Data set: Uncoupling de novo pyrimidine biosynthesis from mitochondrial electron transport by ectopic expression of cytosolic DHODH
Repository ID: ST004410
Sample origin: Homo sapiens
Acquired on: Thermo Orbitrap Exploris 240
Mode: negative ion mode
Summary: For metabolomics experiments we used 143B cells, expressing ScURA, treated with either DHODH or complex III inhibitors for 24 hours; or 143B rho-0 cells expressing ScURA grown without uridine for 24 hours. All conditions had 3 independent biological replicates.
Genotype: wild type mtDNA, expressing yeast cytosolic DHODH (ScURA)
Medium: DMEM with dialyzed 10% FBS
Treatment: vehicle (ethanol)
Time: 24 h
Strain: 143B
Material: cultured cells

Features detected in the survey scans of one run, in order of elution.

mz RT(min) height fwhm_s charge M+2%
294.903 0.37 2.2e5 5 - -
204.913 0.37 1.7e5 5 - -
244.906 0.39 1.7e5 7 - -
140.978 0.42 2.0e5 7 - -
61.000 0.45 5.6e5 8 - -
311.168 0.47 1.5e5 7 - -
224.166 0.50 1.1e5 8 - -
75.009 0.52 5.2e5 25 - -
60.990 0.53 5.7e5 11 - -
325.184 0.53 1.9e5 11 - -
60.986 0.55 4.9e5 8 - -
131.071 0.55 1.8e5 11 - -
167.058 0.56 1.4e5 22 - -
143.071 0.58 2.3e5 10 - -
312.011 0.61 3.1e5 40 - -
235.121 0.63 2.1e5 5 - -
226.864 0.64 4.5e5 12 - -
60.981 0.64 3.1e5 8 - -
60.986 0.67 6.9e5 8 - -
166.994 0.67 1.8e5 8 - -
121.029 0.67 1.3e5 9 - -
115.004 0.69 1.8e5 20 - -
71.014 0.70 1.8e5 19 - -
87.009 0.72 2.3e5 64 - -
115.076 0.74 2.1e5 13 - -
325.184 0.74 2.0e5 8 - -
60.983 0.78 2.9e5 37 - -
205.160 0.78 2.2e5 21 - -
206.047 0.85 3.8e5 20 - -
238.128 0.85 2.7e5 10 - -
184.961 0.85 2.5e5 42 - -
271.228 0.86 1.7e5 12 - -
131.071 0.88 1.1e5 9 - -
226.865 0.92 4.5e5 22 - -
84.009 0.92 2.6e5 47 - -
103.999 0.94 1.6e5 8 - -
167.058 0.94 1.5e5 11 - -
143.108 0.96 1.7e5 14 - -
60.981 0.99 2.7e5 21 - -
199.000 0.99 2.4e5 19 - -
169.098 0.99 2.0e5 30 - -
102.056 0.99 1.4e5 11 - -
228.932 1.00 5.2e5 7 - -
115.076 1.00 1.6e5 10 - -
60.999 1.03 7.1e5 6 - -
112.986 1.03 7.0e5 41 - -
115.004 1.05 3.0e5 13 - -
61.006 1.05 1.4e5 13 - -
819.518 1.08 6.3e5 5 1 -
387.155 1.08 6.1e5 12 - -
485.282 1.08 4.6e5 6 - -
865.502 1.08 3.2e5 8 - -
773.533 1.08 2.4e5 8 - -
489.277 1.08 2.1e5 6 - -
653.405 1.08 2.0e5 5 - -
655.422 1.10 1.4e6 6 1 -
599.359 1.10 8.0e5 6 1 -
441.203 1.10 7.9e5 7 - -
883.533 1.10 5.6e5 8 1 -
845.574 1.10 3.5e5 8 - -
166.994 1.10 1.5e5 9 - -
790.524 1.11 5.2e5 13 - -
766.524 1.11 5.2e5 11 1 -
866.555 1.11 4.6e5 9 - -
535.283 1.11 3.3e5 6 - -
396.217 1.11 3.3e5 10 - -
313.078 1.11 2.6e5 16 - -
421.226 1.11 2.6e5 10 - -
816.539 1.11 2.5e5 16 - -
143.071 1.11 2.2e5 28 - -
311.296 1.11 2.0e5 8 - -
847.590 1.13 5.5e5 11 1 -
842.555 1.13 5.4e5 13 1 -
485.068 1.13 4.4e5 8 - -
869.574 1.13 4.4e5 9 - -
373.045 1.13 2.1e5 6 - -
820.571 1.14 1.2e6 15 1 -
293.180 1.14 4.7e5 5 - -
761.545 1.14 3.5e5 6 - -
735.529 1.14 3.5e5 13 - -
388.252 1.14 2.7e5 13 - -
273.127 1.14 2.6e5 14 - -
828.575 1.14 2.5e5 7 - -
309.280 1.14 1.8e5 7 - -
764.526 1.16 3.3e5 7 - -
255.224 1.16 3.2e5 4 - -
867.558 1.16 3.1e5 6 - -
846.587 1.18 9.6e5 12 - -
285.271 1.18 4.7e5 15 - -
764.507 1.18 4.6e5 13 - -
763.561 1.18 2.8e5 12 - -
844.571 1.19 7.0e5 9 - -
868.570 1.19 6.9e5 11 - -
60.009 1.19 2.8e5 28 - -
822.576 1.19 1.7e5 13 - -
309.175 1.21 4.8e5 6 - -
451.306 1.21 2.8e5 15 - -
63.808 1.21 2.0e5 8 - -
89.043 1.21 1.9e5 12 - -
367.285 1.22 1.1e6 16 1 -
